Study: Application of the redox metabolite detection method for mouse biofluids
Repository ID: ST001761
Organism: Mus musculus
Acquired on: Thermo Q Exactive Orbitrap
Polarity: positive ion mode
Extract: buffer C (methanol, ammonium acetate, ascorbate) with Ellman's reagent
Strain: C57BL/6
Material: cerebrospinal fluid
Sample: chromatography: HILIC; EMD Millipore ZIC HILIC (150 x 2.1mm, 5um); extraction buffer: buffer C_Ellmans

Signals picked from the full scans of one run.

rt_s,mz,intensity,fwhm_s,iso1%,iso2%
289,364.341,4.2e4,117,-,-
289,808.737,3.7e4,25,-,-
289,336.104,3.4e4,9,-,-
289,752.513,2.8e4,34,-,-
289,293.174,2.6e4,9,-,-
289,313.175,2.6e4,12,-,-
289,158.190,2.3e4,16,-,-
289,226.097,2.2e4,9,-,-
289,122.060,2.2e4,19,-,-
289,461.272,1.9e4,7,-,-
290,846.904,5.6e4,35,-,-
290,341.397,4.2e4,142,-,-
290,824.767,3.4e4,59,-,-
290,275.258,2.9e4,37,-,-
290,408.971,2.4e4,15,-,-
290,862.783,2.3e4,13,-,-
290,168.138,2.2e4,29,-,-
290,90.659,2.1e4,40,-,-
292,193.083,1.0e5,21,-,-
292,421.959,9.0e4,50,-,-
292,903.819,8.5e4,54,88,-
292,90.548,7.0e4,56,-,-
292,822.753,5.3e4,89,-,-
292,176.105,5.1e4,7,-,-
292,90.546,5.0e4,62,-,-
292,906.842,3.9e4,80,-,-
292,175.116,3.7e4,10,-,-
292,421.321,3.7e4,50,-,-
292,300.201,3.5e4,84,-,-
292,426.209,3.4e4,109,-,-
292,782.959,3.3e4,37,-,-
292,252.123,3.1e4,18,-,-
292,317.149,2.9e4,65,-,-
292,205.137,2.8e4,58,-,-
292,874.898,2.8e4,18,-,-
292,460.977,2.6e4,12,-,-
292,759.220,2.6e4,57,-,-
292,665.465,2.6e4,35,-,-
292,217.107,2.5e4,16,-,-
292,91.054,2.5e4,24,-,-
